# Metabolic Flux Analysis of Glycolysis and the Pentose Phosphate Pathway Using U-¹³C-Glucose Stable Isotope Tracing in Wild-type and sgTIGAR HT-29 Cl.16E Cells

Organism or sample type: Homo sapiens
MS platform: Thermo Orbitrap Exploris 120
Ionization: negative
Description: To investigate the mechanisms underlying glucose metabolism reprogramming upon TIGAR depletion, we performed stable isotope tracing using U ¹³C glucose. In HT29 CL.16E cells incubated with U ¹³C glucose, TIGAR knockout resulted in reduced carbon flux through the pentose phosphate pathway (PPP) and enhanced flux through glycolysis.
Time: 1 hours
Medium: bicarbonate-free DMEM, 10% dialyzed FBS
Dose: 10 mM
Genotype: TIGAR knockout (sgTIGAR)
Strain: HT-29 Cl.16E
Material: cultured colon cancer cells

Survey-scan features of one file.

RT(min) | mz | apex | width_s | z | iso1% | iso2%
2.55 | 520.1664 | 2.1e5 | 5 | 1 | 27 | -
2.55 | 378.1410 | 1.8e5 | 3 | 1 | 24 | -
2.55 | 288.0602 | 7.3e5 | 4 | 1 | 14 | -
2.55 | 261.0412 | 3.9e5 | 4 | 1 | 16 | -
2.55 | 438.1622 | 3.2e5 | 3 | 1 | 25 | -
2.55 | 74.0247 | 1.9e5 | 3 | - | - | -
2.56 | 134.8947 | 2.2e5 | 12 | - | - | -
2.56 | 225.0645 | 5.9e5 | 4 | 1 | 14 | -
2.56 | 116.0506 | 4.2e5 | 4 | 1 | 11 | -
2.56 | 89.0244 | 3.5e5 | 34 | - | - | -
2.57 | 285.0855 | 9.1e5 | 4 | 1 | 15 | -
2.58 | 143.0462 | 4.9e5 | 1 | - | - | -
2.58 | 307.0676 | 4.3e5 | 4 | 1 | 23 | -
2.58 | 256.0593 | 1.8e5 | 4 | - | - | -
2.58 | 145.0527 | 2.2e5 | 2 | - | - | -
2.58 | 389.0706 | 1.8e5 | 4 | - | - | -
2.60 | 115.0513 | 4.8e5 | 1 | - | - | -
2.61 | 146.0562 | 1.8e5 | 2 | - | - | -
2.62 | 201.0255 | 1.3e6 | 15 | - | - | -
2.62 | 116.9725 | 1.8e5 | 6 | - | - | -
2.62 | 126.9050 | 1.8e5 | 5 | - | - | -
2.63 | 115.0513 | 1.3e6 | 2 | - | - | -
2.63 | 168.9894 | 6.8e5 | 5 | - | - | -
2.63 | 116.9286 | 6.1e5 | 20 | - | - | -
2.63 | 158.9391 | 2.3e5 | 5 | - | - | -
2.63 | 120.0316 | 2.2e5 | 97 | - | - | -
2.63 | 387.0261 | 3.2e5 | 9 | 1 | 16 | -
2.63 | 318.0555 | 2.5e5 | 4 | 1 | 12 | -
2.63 | 127.0423 | 2.1e5 | 2 | - | - | -
2.64 | 115.0513 | 1.6e6 | 1 | 1 | 7 | 18
2.64 | 274.0714 | 1.2e6 | 5 | 1 | 16 | 36
2.64 | 131.0907 | 6.2e5 | 7 | - | - | -
2.64 | 315.0810 | 6.1e5 | 4 | 1 | 13 | -
2.64 | 272.0550 | 2.3e5 | 6 | - | - | -
2.64 | 97.0407 | 1.9e5 | 5 | - | - | -
2.64 | 236.0881 | 1.8e5 | 5 | - | - | -
2.64 | 291.0366 | 1.8e5 | 4 | 1 | 15 | 31
2.64 | 101.0356 | 4.4e5 | 4 | - | - | -
2.64 | 112.0517 | 4.1e5 | 5 | - | - | -
2.65 | 144.0496 | 7.8e5 | 5 | - | - | -
2.65 | 87.0564 | 6.1e5 | 4 | - | - | -
2.65 | 152.0023 | 5.3e5 | 1 | - | - | -
2.65 | 239.0981 | 3.1e5 | 5 | - | - | -
2.65 | 297.0768 | 1.0e6 | 5 | 1 | 22 | 19
2.65 | 125.0357 | 9.8e5 | 4 | - | - | -
2.65 | 305.0231 | 5.1e5 | 9 | 1 | 9 | -
2.65 | 84.0091 | 3.2e5 | 5 | 1 | 7 | 12
2.65 | 112.9856 | 2.8e5 | 7 | - | - | -
2.66 | 366.0976 | 3.8e5 | 4 | 1 | 14 | -
2.66 | 223.0200 | 3.1e5 | 12 | - | - | -
2.66 | 357.0616 | 1.9e5 | 5 | 1 | 25 | -
2.66 | 115.0513 | 1.3e6 | 2 | - | - | -
2.67 | 168.9893 | 6.4e5 | 1 | - | - | -
2.67 | 235.9737 | 4.0e5 | 55 | - | - | -
2.67 | 143.9914 | 4.0e5 | 5 | - | - | -
2.67 | 469.0292 | 2.0e5 | 9 | 1 | 20 | -
2.67 | 217.0030 | 1.2e6 | 18 | - | - | -
2.68 | 222.0983 | 9.4e5 | 4 | 1 | 11 | -
2.68 | 233.0859 | 2.6e5 | 1 | - | - | -
2.68 | 285.0940 | 2.4e5 | 4 | 1 | 10 | -
2.68 | 201.0255 | 1.5e6 | 11 | - | - | -
2.68 | 88.0404 | 2.5e5 | 27 | - | - | -
2.68 | 116.9725 | 2.3e5 | 7 | - | - | -
2.69 | 258.0750 | 6.8e5 | 3 | 1 | 9 | 36
2.69 | 217.1095 | 6.1e5 | 5 | 1 | 14 | -
2.69 | 134.0472 | 2.2e5 | 15 | 1 | 17 | -
2.69 | 132.0125 | 2.2e5 | 3 | - | - | -
2.69 | 106.9809 | 2.3e5 | 4 | - | - | -
2.70 | 283.0286 | 2.0e5 | 9 | - | - | -
2.70 | 112.0517 | 3.9e5 | 4 | - | - | -
2.70 | 203.0231 | 2.3e5 | 11 | - | - | -
2.70 | 236.9799 | 2.0e5 | 4 | - | - | -
2.71 | 128.0354 | 4.8e5 | 5 | - | - | -
2.71 | 263.0972 | 3.5e5 | 8 | - | - | -
2.71 | 143.9915 | 3.3e5 | 3 | - | - | -
2.72 | 233.0864 | 2.7e5 | 4 | 1 | 15 | -
2.73 | 134.0472 | 1.9e5 | 4 | - | - | -
2.73 | 230.0468 | 1.2e6 | 2 | - | - | -
2.73 | 128.0354 | 8.5e5 | 2 | 1 | 8 | 4
2.74 | 149.0471 | 1.9e5 | 2 | - | - | -
2.75 | 128.0354 | 1.0e6 | 2 | 1 | 7 | 3
2.75 | 134.8947 | 2.7e5 | 4 | - | - | -
2.75 | 242.0646 | 1.9e5 | 4 | 1 | 12 | -
2.76 | 230.0469 | 1.7e6 | 3 | 1 | 9 | -
2.76 | 331.0946 | 1.8e5 | 3 | - | - | -
2.76 | 233.0214 | 1.5e6 | 4 | 1 | 5 | 5
2.76 | 319.0768 | 9.7e5 | 3 | 1 | 11 | 9
2.76 | 112.0517 | 3.4e5 | 2 | - | - | -
2.76 | 394.0530 | 2.8e5 | 4 | - | - | -
2.76 | 476.0561 | 2.2e5 | 4 | - | - | -
2.76 | 100.0404 | 2.0e5 | 4 | - | - | -
2.76 | 206.0024 | 4.9e5 | 4 | 1 | 7 | -
2.77 | 151.0612 | 4.0e5 | 5 | 1 | 8 | -
2.77 | 312.0500 | 2.0e5 | 4 | - | - | -
2.77 | 203.0231 | 1.9e5 | 4 | - | - | -
2.77 | 143.9915 | 3.2e5 | 4 | - | - | -
2.78 | 119.9470 | 3.2e5 | 10 | - | - | -
2.78 | 116.9725 | 1.8e5 | 3 | - | - | -
2.80 | 88.0404 | 1.2e6 | 1 | - | - | -
2.80 | 260.0574 | 4.6e5 | 2 | - | - | -
2.80 | 171.9469 | 8.1e5 | 3 | - | - | -
2.80 | 174.0020 | 7.5e5 | 1 | - | - | -
2.80 | 204.0481 | 7.5e5 | 1 | - | - | -
2.80 | 188.0453 | 6.5e5 | 1 | - | - | -
2.81 | 80.9168 | 4.3e5 | 1 | - | - | -
2.81 | 146.9830 | 2.1e5 | 2 | - | - | -
2.81 | 85.0043 | 4.0e5 | 12 | - | - | -
2.82 | 246.9781 | 3.3e5 | 5 | - | - | -
2.82 | 171.0149 | 3.2e5 | 10 | - | - | -
2.82 | 313.0517 | 1.9e5 | 2 | - | - | -
2.82 | 163.8965 | 3.4e5 | 3 | - | - | -
2.82 | 177.0120 | 2.7e5 | 6 | - | - | -
2.82 | 74.0239 | 2.5e5 | 4 | - | - | -
2.82 | 395.0547 | 2.0e5 | 3 | - | - | -
2.83 | 118.0308 | 3.1e5 | 4 | - | - | -
2.83 | 190.0590 | 2.0e5 | 5 | - | - | -
2.83 | 442.1307 | 2.5e5 | 3 | - | - | -
2.84 | 146.0823 | 1.7e6 | 3 | - | - | -
2.84 | 115.0207 | 9.8e5 | 5 | - | - | -
2.84 | 300.0275 | 6.6e5 | 3 | - | - | -
2.84 | 168.9894 | 6.1e5 | 9 | - | - | -
2.84 | 207.0582 | 4.5e5 | 5 | - | - | -
2.84 | 281.0991 | 4.4e5 | 3 | - | - | -
2.84 | 165.8944 | 3.7e5 | 3 | - | - | -
2.84 | 247.0136 | 3.1e5 | 5 | - | - | -
2.84 | 120.0316 | 2.6e5 | 38 | - | - | -
2.84 | 412.1201 | 2.2e5 | 3 | - | - | -
2.84 | 240.0854 | 2.1e5 | 3 | - | - | -
2.84 | 460.1995 | 2.1e5 | 2 | - | - | -
2.84 | 322.0094 | 2.0e5 | 2 | - | - | -
2.84 | 320.0116 | 1.8e5 | 2 | - | - | -
2.84 | 203.0866 | 1.1e6 | 4 | - | - | -
2.84 | 318.0287 | 7.5e5 | 3 | - | - | -
2.84 | 298.0295 | 6.0e5 | 2 | - | - | -
2.84 | 276.0620 | 5.6e5 | 4 | - | - | -
2.84 | 224.0223 | 3.9e5 | 4 | - | - | -
2.84 | 331.1204 | 3.7e5 | 3 | - | - | -
2.84 | 244.0997 | 2.9e5 | 2 | - | - | -
2.84 | 192.0562 | 2.8e5 | 4 | - | - | -
2.84 | 346.0908 | 2.2e5 | 2 | - | - | -
2.84 | 544.1737 | 1.9e5 | 2 | - | - | -
2.85 | 316.1210 | 1.7e6 | 3 | 1 | 15 | -
2.85 | 87.0088 | 7.1e5 | 5 | - | - | -
2.85 | 220.1074 | 6.4e5 | 3 | 1 | 15 | -
2.85 | 319.1310 | 5.2e5 | 2 | - | - | -
2.85 | 315.1246 | 5.2e5 | 2 | - | - | -
2.85 | 445.1405 | 2.0e5 | 4 | - | - | -
2.85 | 322.0884 | 1.9e5 | 4 | - | - | -
2.85 | 278.0591 | 1.9e5 | 3 | - | - | -
2.85 | 202.0788 | 1.8e6 | 4 | 1 | 22 | -
2.85 | 71.0139 | 9.4e5 | 5 | - | - | -
2.85 | 459.1960 | 9.1e5 | 2 | - | - | -
2.85 | 333.1271 | 7.9e5 | 3 | - | - | -
2.85 | 91.0505 | 2.6e5 | 6 | - | - | -
2.86 | 221.0123 | 9.0e5 | 4 | 1 | 17 | -
2.86 | 171.0275 | 8.3e5 | 5 | - | - | -
2.86 | 192.0657 | 8.2e5 | 4 | - | - | -
2.86 | 300.1065 | 7.2e5 | 4 | 1 | 18 | -
2.86 | 243.9681 | 6.5e5 | 5 | - | - | -
2.86 | 226.0892 | 4.4e5 | 3 | - | - | -
2.86 | 173.9626 | 4.1e5 | 5 | - | - | -
2.86 | 114.0561 | 2.5e5 | 7 | - | - | -
2.86 | 114.0244 | 2.4e5 | 5 | - | - | -
2.86 | 225.0928 | 2.1e5 | 3 | - | - | -
2.86 | 94.0387 | 3.0e5 | 4 | - | - | -
2.86 | 99.9258 | 1.9e5 | 7 | - | - | -
2.86 | 134.0472 | 2.4e5 | 23 | - | - | -
2.87 | 276.0773 | 4.0e5 | 7 | - | - | -
2.87 | 112.0517 | 3.9e5 | 7 | - | - | -
2.87 | 202.0414 | 3.2e5 | 5 | - | - | -
2.87 | 78.9189 | 7.6e5 | 1 | - | - | -
2.87 | 130.0510 | 4.5e5 | 5 | - | - | -
2.87 | 280.0837 | 3.4e5 | 7 | - | - | -
2.88 | 169.0618 | 4.6e5 | 1 | - | - | -
2.88 | 146.9830 | 2.8e5 | 7 | - | - | -
2.88 | 174.0375 | 2.7e5 | 9 | - | - | -
2.89 | 179.0561 | 6.7e5 | 2 | - | - | -
2.89 | 277.0736 | 1.2e6 | 7 | - | - | -
2.89 | 281.0755 | 3.9e5 | 3 | 1 | 11 | -
2.90 | 254.0394 | 8.0e5 | 4 | 1 | 10 | -
2.90 | 169.0619 | 7.6e5 | 2 | 1 | 10 | -
2.90 | 112.0517 | 3.6e5 | 3 | 1 | 7 | -
2.91 | 143.9915 | 3.0e5 | 3 | - | - | -
2.92 | 113.0244 | 2.4e5 | 2 | - | - | -
2.92 | 119.9470 | 3.8e5 | 8 | - | - | -
2.93 | 73.0295 | 2.5e5 | 3 | - | - | -
2.93 | 116.9725 | 2.0e5 | 2 | - | - | -
2.93 | 87.0088 | 2.1e5 | 5 | - | - | -
2.94 | 143.9914 | 3.9e5 | 2 | - | - | -
2.94 | 124.9914 | 2.3e5 | 4 | - | - | -
2.94 | 113.0244 | 3.8e5 | 1 | - | - | -
2.94 | 85.0295 | 1.9e5 | 3 | - | - | -
2.95 | 179.0561 | 1.8e6 | 6 | - | - | -
2.95 | 217.0298 | 7.8e5 | 6 | - | - | -
2.95 | 71.0139 | 6.7e5 | 5 | 1 | 5 | -
2.95 | 73.0295 | 3.5e5 | 2 | - | - | -
2.95 | 126.9050 | 2.0e5 | 5 | - | - | -
2.95 | 112.0517 | 3.3e5 | 1 | - | - | -
2.95 | 103.0401 | 2.9e5 | 2 | - | - | -
2.95 | 373.1254 | 2.0e5 | 5 | - | - | -
